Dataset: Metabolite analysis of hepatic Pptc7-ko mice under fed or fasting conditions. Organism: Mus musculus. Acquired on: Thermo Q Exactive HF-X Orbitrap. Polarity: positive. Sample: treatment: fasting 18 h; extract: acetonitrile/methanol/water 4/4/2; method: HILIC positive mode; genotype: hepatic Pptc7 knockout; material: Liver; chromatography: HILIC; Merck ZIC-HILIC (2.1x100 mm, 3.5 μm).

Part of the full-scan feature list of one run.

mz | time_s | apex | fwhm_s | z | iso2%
82.066 | 671 | 1.6e6 | 4 | - | -
128.071 | 671 | 1.5e6 | 4 | - | -
119.083 | 671 | 8.7e5 | 4 | - | -
134.081 | 671 | 8.1e5 | 4 | - | -
80.050 | 671 | 6.6e5 | 4 | - | -
307.131 | 671 | 5.4e5 | 4 | - | -
244.094 | 671 | 4.5e5 | 4 | - | -
84.045 | 671 | 4.4e5 | 14 | - | -
69.034 | 671 | 4.2e5 | 4 | - | -
305.142 | 671 | 3.6e5 | 3 | - | -
729.043 | 671 | 6.4e5 | 3 | - | -
333.173 | 671 | 5.8e5 | 4 | - | -
144.982 | 671 | 4.0e5 | 5 | - | -
176.128 | 672 | 7.9e5 | 4 | - | -
290.159 | 672 | 4.8e5 | 4 | - | -
905.075 | 672 | 4.2e5 | 2 | - | -
927.057 | 672 | 3.7e5 | 2 | - | -
603.023 | 673 | 2.1e6 | 3 | 1 | -
422.035 | 673 | 1.7e6 | 2 | - | -
581.041 | 673 | 7.2e5 | 3 | - | -
76.040 | 673 | 6.1e5 | 11 | - | -
742.109 | 673 | 4.8e5 | 2 | - | -
562.154 | 673 | 2.7e5 | 4 | - | -
161.064 | 673 | 5.7e5 | 4 | - | -
163.170 | 673 | 5.0e5 | 5 | - | -
162.221 | 674 | 7.1e5 | 4 | - | -
189.123 | 674 | 3.5e6 | 6 | - | -
165.119 | 674 | 7.6e5 | 11 | - | -
165.051 | 675 | 1.1e6 | 25 | - | -
85.029 | 675 | 8.0e5 | 11 | - | -
323.217 | 675 | 7.3e5 | 3 | - | -
240.089 | 675 | 6.3e5 | 11 | - | -
472.000 | 675 | 3.5e5 | 4 | - | -
855.065 | 676 | 2.1e6 | 3 | 1 | -
161.608 | 676 | 2.1e6 | 3 | - | -
162.619 | 676 | 2.1e6 | 4 | - | -
175.108 | 676 | 6.5e5 | 5 | - | -
877.045 | 676 | 5.0e5 | 3 | - | -
465.992 | 676 | 3.7e5 | 2 | - | -
102.092 | 677 | 3.1e6 | 10 | 1 | -
103.039 | 677 | 3.0e6 | 9 | - | -
654.060 | 677 | 2.3e6 | 3 | - | -
776.082 | 677 | 1.2e6 | 4 | 1 | -
161.065 | 677 | 5.7e5 | 4 | - | -
288.144 | 678 | 1.7e6 | 10 | - | -
371.036 | 678 | 1.5e6 | 4 | - | -
697.101 | 678 | 6.9e5 | 3 | - | -
543.049 | 678 | 5.0e5 | 3 | - | -
622.031 | 678 | 4.2e5 | 4 | - | -
798.064 | 678 | 2.6e5 | 4 | - | -
192.050 | 678 | 2.5e6 | 4 | - | -
521.067 | 678 | 1.4e6 | 3 | - | -
190.047 | 678 | 5.5e5 | 3 | - | -
262.103 | 678 | 2.8e5 | 5 | - | -
98.985 | 679 | 3.1e6 | 4 | - | -
195.003 | 679 | 2.3e6 | 4 | - | -
345.034 | 679 | 2.0e6 | 3 | - | -
214.047 | 679 | 4.3e5 | 3 | - | -
250.998 | 679 | 3.4e5 | 3 | - | -
746.097 | 680 | 3.1e6 | 4 | 1 | 6
86.060 | 680 | 8.3e5 | 2 | - | -
388.998 | 680 | 4.7e5 | 4 | - | -
216.984 | 680 | 4.4e5 | 6 | - | -
367.016 | 680 | 3.8e5 | 3 | - | -
349.073 | 680 | 2.9e5 | 9 | - | -
289.147 | 680 | 2.8e5 | 7 | - | -
302.063 | 680 | 1.0e6 | 5 | - | -
768.079 | 680 | 3.9e5 | 3 | - | -
147.076 | 681 | 2.2e6 | 5 | - | -
284.053 | 681 | 1.1e6 | 7 | - | -
247.094 | 681 | 6.6e5 | 4 | - | -
348.165 | 681 | 6.5e5 | 4 | - | -
114.092 | 681 | 6.3e5 | 8 | - | -
119.090 | 681 | 3.0e5 | 5 | - | -
132.077 | 681 | 2.2e6 | 5 | - | -
282.100 | 681 | 9.2e5 | 3 | - | -
348.201 | 681 | 8.8e5 | 4 | - | -
128.071 | 681 | 7.4e5 | 4 | - | -
160.097 | 681 | 7.1e5 | 4 | - | -
69.034 | 681 | 3.1e5 | 2 | - | -
643.091 | 681 | 3.0e5 | 3 | - | -
157.061 | 681 | 2.9e5 | 2 | - | -
238.045 | 682 | 2.3e6 | 4 | - | -
606.084 | 682 | 2.3e6 | 4 | 1 | -
444.031 | 682 | 2.2e6 | 4 | - | -
152.070 | 682 | 1.9e6 | 4 | - | -
364.196 | 682 | 1.0e6 | 4 | 1 | -
157.080 | 682 | 1.0e6 | 4 | - | -
198.052 | 682 | 9.2e5 | 4 | - | -
252.107 | 682 | 5.6e5 | 3 | - | -
266.105 | 682 | 4.5e5 | 4 | - | -
253.008 | 682 | 4.3e5 | 4 | - | -
239.031 | 682 | 4.1e5 | 4 | - | -
628.065 | 682 | 3.9e5 | 2 | - | -
318.190 | 682 | 3.6e5 | 16 | - | -
324.045 | 682 | 3.0e5 | 7 | - | -
148.097 | 682 | 6.2e5 | 5 | - | -
422.035 | 682 | 3.5e5 | 3 | - | -
293.091 | 682 | 3.0e5 | 3 | - | -
126.055 | 683 | 2.7e5 | 12 | - | -
655.169 | 684 | 8.7e5 | 3 | - | -
306.076 | 684 | 4.2e5 | 5 | - | -
309.129 | 684 | 3.3e5 | 8 | - | -
665.459 | 684 | 2.9e5 | 17 | - | -
258.110 | 685 | 1.4e6 | 6 | - | -
290.479 | 686 | 2.6e6 | 6 | 1 | -
302.232 | 686 | 2.4e6 | 7 | 1 | -
312.141 | 686 | 1.8e6 | 4 | - | -
368.136 | 686 | 1.8e6 | 7 | - | -
289.835 | 686 | 1.8e6 | 7 | - | -
664.171 | 686 | 1.3e6 | 4 | 1 | -
85.029 | 686 | 1.0e6 | 7 | - | -
289.846 | 686 | 7.3e5 | 8 | - | -
253.068 | 686 | 6.9e5 | 4 | - | -
213.075 | 686 | 6.9e5 | 7 | - | -
111.044 | 686 | 6.3e5 | 7 | - | -
287.655 | 686 | 3.7e5 | 7 | - | -
292.697 | 686 | 3.2e5 | 4 | - | -
305.303 | 686 | 3.1e5 | 24 | - | -
291.373 | 686 | 1.1e6 | 8 | - | -
231.086 | 686 | 1.1e6 | 7 | 1 | -
288.953 | 686 | 1.0e6 | 8 | - | -
205.053 | 686 | 7.1e5 | 6 | - | -
272.017 | 686 | 4.5e5 | 24 | - | -
145.049 | 686 | 3.6e5 | 6 | - | -
288.289 | 687 | 4.1e5 | 35 | - | -
225.207 | 688 | 7.7e5 | 15 | - | -
274.200 | 688 | 5.0e5 | 5 | - | -
140.002 | 688 | 3.6e5 | 25 | - | -
428.175 | 688 | 3.5e5 | 4 | - | -
263.087 | 688 | 3.3e5 | 6 | - | -
508.002 | 688 | 2.7e6 | 5 | 1 | -
249.071 | 688 | 8.3e5 | 5 | 1 | -
304.138 | 688 | 6.7e5 | 5 | - | -
130.159 | 688 | 4.9e5 | 37 | - | -
120.102 | 688 | 3.3e5 | 19 | - | -
86.097 | 688 | 3.3e5 | 13 | - | -
274.274 | 689 | 7.8e5 | 33 | - | -
102.092 | 689 | 4.2e5 | 12 | - | -
112.051 | 690 | 2.3e6 | 4 | - | -
346.040 | 690 | 1.6e6 | 5 | - | -
469.049 | 690 | 7.8e5 | 5 | - | -
722.509 | 690 | 3.8e5 | 11 | - | -
108.056 | 690 | 3.6e5 | 8 | - | -
893.127 | 690 | 3.3e5 | 3 | - | -
146.980 | 690 | 3.2e5 | 7 | - | -
227.113 | 690 | 2.7e5 | 3 | - | -
132.077 | 690 | 2.0e6 | 4 | - | -
106.087 | 690 | 2.0e6 | 11 | 1 | -
74.097 | 690 | 1.4e6 | 15 | - | -
101.071 | 690 | 6.5e5 | 11 | - | -
118.123 | 690 | 6.2e5 | 15 | - | -
120.048 | 690 | 5.2e5 | 8 | - | -
95.061 | 690 | 4.2e5 | 18 | - | -
157.074 | 690 | 3.2e5 | 8 | - | -
113.108 | 690 | 3.0e5 | 13 | - | -
88.076 | 691 | 3.5e6 | 11 | 1 | -
100.087 | 691 | 3.4e6 | 10 | - | -
132.065 | 691 | 1.7e6 | 5 | - | -
114.055 | 691 | 5.9e5 | 5 | - | -
90.092 | 691 | 5.4e5 | 33 | - | -
348.165 | 691 | 4.4e5 | 5 | - | -
105.043 | 692 | 2.1e6 | 7 | 1 | -
111.055 | 692 | 1.1e6 | 10 | 1 | -
86.061 | 692 | 5.2e5 | 8 | - | -
160.133 | 692 | 4.8e5 | 8 | - | -
109.029 | 692 | 4.5e5 | 4 | - | -
111.092 | 692 | 3.8e5 | 24 | - | -
314.123 | 692 | 3.0e5 | 4 | - | -
222.005 | 692 | 2.7e5 | 15 | - | -
144.982 | 692 | 6.7e5 | 15 | - | -
288.216 | 692 | 4.2e5 | 6 | - | -
120.081 | 692 | 3.8e5 | 10 | - | -
721.506 | 693 | 6.8e5 | 11 | - | -
276.441 | 693 | 8.7e5 | 3 | - | -
350.605 | 693 | 3.0e5 | 4 | - | -
172.071 | 694 | 1.8e6 | 4 | - | -
219.005 | 694 | 1.4e6 | 4 | - | -
104.993 | 694 | 1.0e6 | 14 | - | -
237.016 | 694 | 9.0e5 | 4 | - | -
292.114 | 694 | 7.3e5 | 4 | - | -
275.843 | 694 | 5.6e5 | 5 | - | -
313.028 | 694 | 4.9e5 | 4 | - | -
273.036 | 694 | 4.4e5 | 4 | - | -
473.264 | 694 | 2.7e5 | 17 | - | -
277.271 | 695 | 8.5e5 | 3 | - | -
275.024 | 695 | 7.9e5 | 4 | - | -
252.144 | 695 | 7.3e5 | 4 | - | -
120.065 | 695 | 7.0e5 | 3 | - | -
245.149 | 695 | 6.1e5 | 4 | - | -
217.070 | 695 | 5.9e5 | 5 | - | -
85.029 | 695 | 5.6e5 | 6 | - | -
354.120 | 695 | 5.6e5 | 4 | - | -
351.790 | 695 | 3.3e5 | 2 | - | -
640.044 | 695 | 3.1e5 | 4 | - | -
204.086 | 695 | 3.1e5 | 10 | - | -
348.582 | 695 | 2.8e5 | 2 | - | -
101.060 | 695 | 1.3e6 | 2 | - | -
292.138 | 695 | 1.0e6 | 4 | 1 | -
216.014 | 695 | 6.9e5 | 4 | - | -
220.118 | 695 | 5.9e5 | 3 | - | -
227.125 | 695 | 3.9e5 | 3 | - | -
388.172 | 695 | 3.9e5 | 3 | - | -
408.028 | 695 | 3.9e5 | 4 | - | -
130.086 | 695 | 3.7e5 | 7 | - | -
136.048 | 695 | 3.5e5 | 6 | - | -
428.158 | 695 | 3.1e5 | 2 | - | -
336.140 | 695 | 3.1e5 | 4 | - | -
575.100 | 696 | 2.9e6 | 3 | 1 | -
234.025 | 696 | 1.9e6 | 4 | - | -
100.076 | 696 | 1.3e6 | 4 | - | -
424.101 | 696 | 1.3e6 | 3 | - | -
247.093 | 696 | 1.1e6 | 5 | - | -
130.050 | 696 | 9.8e5 | 5 | - | -
112.051 | 696 | 9.8e5 | 4 | - | -
597.082 | 696 | 6.0e5 | 3 | - | -
247.129 | 696 | 5.6e5 | 4 | - | -
423.078 | 696 | 4.5e5 | 3 | - | -
394.206 | 696 | 4.0e5 | 4 | - | -
229.118 | 696 | 3.9e5 | 4 | - | -
160.097 | 696 | 3.8e5 | 23 | - | -
358.161 | 696 | 3.2e5 | 3 | - | -
213.040 | 696 | 3.0e5 | 5 | - | -
342.131 | 696 | 3.0e5 | 2 | - | -
535.095 | 696 | 2.8e5 | 2 | - | -
402.020 | 696 | 2.7e5 | 4 | - | -
176.128 | 696 | 8.1e5 | 10 | - | -
442.042 | 696 | 8.1e5 | 4 | 1 | -
687.116 | 696 | 5.9e5 | 3 | - | -
332.147 | 696 | 4.0e5 | 3 | - | -
374.157 | 696 | 3.9e5 | 4 | - | -
84.045 | 696 | 3.9e5 | 6 | - | -
290.020 | 696 | 3.4e5 | 2 | - | -
471.104 | 696 | 3.4e5 | 5 | - | -
758.567 | 696 | 2.9e5 | 5 | 1 | -
120.066 | 697 | 9.0e5 | 3 | - | -
749.104 | 697 | 7.2e5 | 4 | - | -
115.070 | 697 | 4.9e5 | 19 | - | -
640.197 | 697 | 3.2e5 | 2 | - | -
157.097 | 697 | 3.1e5 | 5 | - | -
340.160 | 698 | 1.4e6 | 7 | - | -
214.107 | 698 | 9.1e5 | 5 | 1 | -
247.165 | 698 | 4.9e5 | 7 | - | -
506.006 | 698 | 3.2e5 | 5 | - | -
336.165 | 699 | 3.3e6 | 6 | 1 | -
338.030 | 699 | 9.9e5 | 4 | - | -
258.378 | 699 | 9.5e5 | 6 | - | -
299.121 | 699 | 6.0e5 | 4 | - | -
218.984 | 699 | 4.2e5 | 12 | - | -
621.167 | 699 | 4.1e5 | 4 | - | -
306.500 | 699 | 3.9e5 | 4 | - | -
643.149 | 699 | 3.1e5 | 3 | - | -
305.804 | 699 | 2.8e5 | 5 | - | -
438.841 | 699 | 2.7e5 | 3 | - | -
305.145 | 699 | 7.0e5 | 5 | - | -
234.053 | 699 | 4.3e5 | 5 | - | -
416.860 | 699 | 3.2e5 | 2 | - | -
257.839 | 700 | 9.8e5 | 5 | 1 | -
257.097 | 700 | 8.1e5 | 5 | - | -
298.141 | 700 | 2.6e5 | 6 | - | -
184.073 | 701 | 1.8e6 | 5 | - | -
515.213 | 701 | 1.3e6 | 3 | 1 | -
296.066 | 701 | 6.2e5 | 3 | - | -
537.194 | 701 | 4.2e5 | 3 | - | -
124.999 | 701 | 8.8e5 | 5 | - | -
414.064 | 701 | 8.2e5 | 3 | 1 | -
400.050 | 701 | 6.2e5 | 4 | - | -
318.076 | 701 | 4.3e5 | 4 | - | -
354.139 | 702 | 3.6e6 | 13 | 1 | -
380.155 | 702 | 1.8e6 | 8 | 1 | -
374.144 | 702 | 1.7e6 | 3 | 1 | -
369.213 | 702 | 1.3e6 | 17 | - | -
318.227 | 702 | 6.1e5 | 5 | - | -
263.124 | 702 | 5.0e5 | 4 | - | -
86.097 | 702 | 4.5e5 | 19 | - | -
783.267 | 702 | 3.1e5 | 3 | - | -
105.043 | 703 | 1.6e6 | 18 | - | -
344.146 | 704 | 2.6e6 | 5 | 1 | -
142.086 | 704 | 2.0e6 | 5 | 1 | -
144.982 | 704 | 7.4e5 | 11 | - | -
708.511 | 704 | 5.8e5 | 8 | 1 | -
262.906 | 704 | 4.3e5 | 8 | - | -
205.082 | 704 | 3.1e5 | 4 | - | -
180.088 | 704 | 2.9e5 | 3 | - | -
142.948 | 704 | 1.3e6 | 10 | - | -
191.066 | 704 | 1.1e6 | 4 | 1 | -
288.253 | 704 | 7.4e5 | 16 | - | -
183.974 | 704 | 6.2e5 | 11 | - | -
721.506 | 704 | 5.3e5 | 11 | - | -
159.113 | 704 | 4.9e5 | 5 | - | -
146.019 | 704 | 4.6e5 | 12 | - | -
125.071 | 704 | 3.4e5 | 13 | - | -
146.980 | 705 | 3.5e5 | 11 | - | -
290.120 | 705 | 2.7e5 | 4 | - | -
231.097 | 706 | 2.7e6 | 5 | 1 | -
253.122 | 706 | 3.6e5 | 6 | - | -
74.097 | 706 | 1.3e6 | 14 | - | -
261.418 | 706 | 5.8e5 | 6 | - | -
444.031 | 706 | 5.1e5 | 6 | - | -
215.139 | 706 | 2.8e5 | 4 | - | -
556.137 | 707 | 1.2e6 | 4 | 1 | -
486.063 | 707 | 9.7e5 | 3 | 1 | -
314.136 | 707 | 6.3e5 | 3 | - | -
339.121 | 707 | 6.0e5 | 4 | - | -
260.868 | 707 | 5.1e5 | 4 | - | -
460.269 | 707 | 3.7e5 | 9 | 1 | -
244.263 | 707 | 2.8e5 | 33 | - | -
357.213 | 708 | 2.5e6 | 19 | 1 | -
147.076 | 708 | 2.2e6 | 9 | 1 | -
249.144 | 708 | 1.7e6 | 4 | 1 | -
308.090 | 708 | 1.1e6 | 10 | 1 | -
654.185 | 708 | 4.6e5 | 3 | 1 | -
748.298 | 708 | 3.6e5 | 4 | 1 | -
327.096 | 708 | 2.9e5 | 4 | - | -
134.117 | 708 | 9.8e5 | 4 | - | -
360.141 | 708 | 9.3e5 | 3 | 1 | -
229.118 | 708 | 7.5e5 | 6 | 1 | -
104.071 | 708 | 6.2e5 | 8 | - | -
230.248 | 708 | 5.3e5 | 27 | 1 | -
108.056 | 708 | 5.2e5 | 9 | - | -
533.078 | 708 | 3.3e5 | 4 | - | -
429.186 | 708 | 3.2e5 | 3 | - | -
148.097 | 708 | 3.1e5 | 9 | - | -
426.047 | 708 | 3.0e5 | 4 | - | -
138.058 | 709 | 1.7e6 | 6 | 1 | 4
212.095 | 709 | 6.9e5 | 5 | - | -
120.048 | 709 | 6.5e5 | 4 | - | -
157.061 | 709 | 5.9e5 | 10 | - | -
171.113 | 709 | 3.9e5 | 6 | - | -
129.066 | 709 | 3.3e5 | 12 | - | -
166.086 | 709 | 3.1e5 | 8 | - | -
213.123 | 709 | 3.0e5 | 11 | - | -
691.062 | 710 | 4.9e5 | 8 | 1 | 40
673.069 | 710 | 4.7e5 | 4 | 1 | 25
110.072 | 710 | 2.9e6 | 6 | 1 | 2
307.083 | 710 | 2.5e6 | 3 | 2 | -
527.070 | 710 | 1.7e6 | 4 | 1 | 10
241.154 | 710 | 1.1e6 | 19 | 1 | -
290.170 | 710 | 8.8e5 | 4 | 1 | -
360.128 | 710 | 7.2e5 | 4 | 1 | -
484.116 | 710 | 5.7e5 | 5 | 1 | -
134.081 | 710 | 5.3e5 | 4 | - | -
766.064 | 710 | 4.8e5 | 3 | 1 | -
707.034 | 710 | 4.7e5 | 5 | 1 | 43
568.138 | 710 | 3.6e5 | 5 | - | -
286.139 | 710 | 3.4e5 | 5 | - | -
549.052 | 710 | 3.2e5 | 4 | - | -
657.123 | 710 | 3.0e5 | 6 | - | -
199.999 | 710 | 2.9e5 | 6 | - | -
565.137 | 710 | 2.9e5 | 4 | - | -
234.087 | 710 | 2.7e5 | 6 | - | -
130.086 | 711 | 7.6e5 | 4 | - | -
250.051 | 711 | 5.8e5 | 5 | - | -
242.115 | 711 | 4.4e5 | 3 | - | -
247.129 | 711 | 4.2e5 | 4 | - | -
100.087 | 711 | 2.5e6 | 12 | - | -
231.170 | 711 | 2.4e6 | 5 | 1 | -
296.066 | 711 | 1.2e6 | 5 | 1 | 8
689.070 | 712 | 1.4e6 | 3 | 1 | -
673.098 | 712 | 9.4e5 | 3 | 1 | 17
134.117 | 712 | 9.4e5 | 4 | - | -
225.207 | 712 | 8.2e5 | 11 | - | -
782.038 | 712 | 5.4e5 | 5 | 1 | 12
711.053 | 712 | 4.6e5 | 3 | 1 | 22
727.026 | 713 | 5.6e5 | 3 | 1 | 37
201.134 | 713 | 3.4e5 | 4 | - | -
96.928 | 714 | 6.4e5 | 3 | - | -
138.102 | 715 | 4.3e5 | 4 | - | -
333.083 | 715 | 3.7e5 | 4 | - | -
371.039 | 715 | 2.7e5 | 5 | - | -
349.057 | 715 | 3.5e6 | 4 | 1 | 10
387.013 | 715 | 1.4e6 | 4 | 1 | 18
176.894 | 715 | 9.2e5 | 13 | - | -
424.969 | 715 | 6.3e5 | 4 | 1 | 26
291.129 | 715 | 6.2e5 | 5 | 1 | -
462.925 | 716 | 2.7e5 | 4 | - | -
81.988 | 718 | 1.5e6 | 5 | - | -
112.896 | 718 | 8.7e5 | 5 | - | -
200.068 | 719 | 2.3e6 | 10 | 1 | 8
156.042 | 719 | 8.6e5 | 17 | - | -
80.994 | 719 | 4.2e5 | 15 | - | -
136.835 | 719 | 4.1e5 | 11 | - | -
296.065 | 719 | 3.6e6 | 6 | 1 | 9
250.051 | 719 | 1.7e6 | 10 | 1 | 11
152.022 | 719 | 1.7e6 | 12 | 1 | -
96.928 | 719 | 1.3e6 | 5 | - | -
394.042 | 719 | 5.8e5 | 5 | - | -
231.988 | 719 | 3.9e5 | 10 | - | -
269.126 | 719 | 2.9e5 | 5 | - | -
310.850 | 719 | 2.7e5 | 13 | - | -
214.850 | 720 | 1.2e6 | 11 | - | -
453.167 | 720 | 9.3e5 | 23 | 1 | -
408.805 | 720 | 9.1e5 | 7 | - | -
348.027 | 720 | 5.3e5 | 8 | - | -
386.816 | 720 | 4.9e5 | 6 | - | -
138.919 | 720 | 3.8e5 | 12 | - | -
446.761 | 720 | 3.7e5 | 7 | - | -
239.889 | 720 | 3.7e5 | 9 | - | -
778.724 | 720 | 3.2e5 | 5 | - | -
237.891 | 721 | 1.7e6 | 9 | - | -
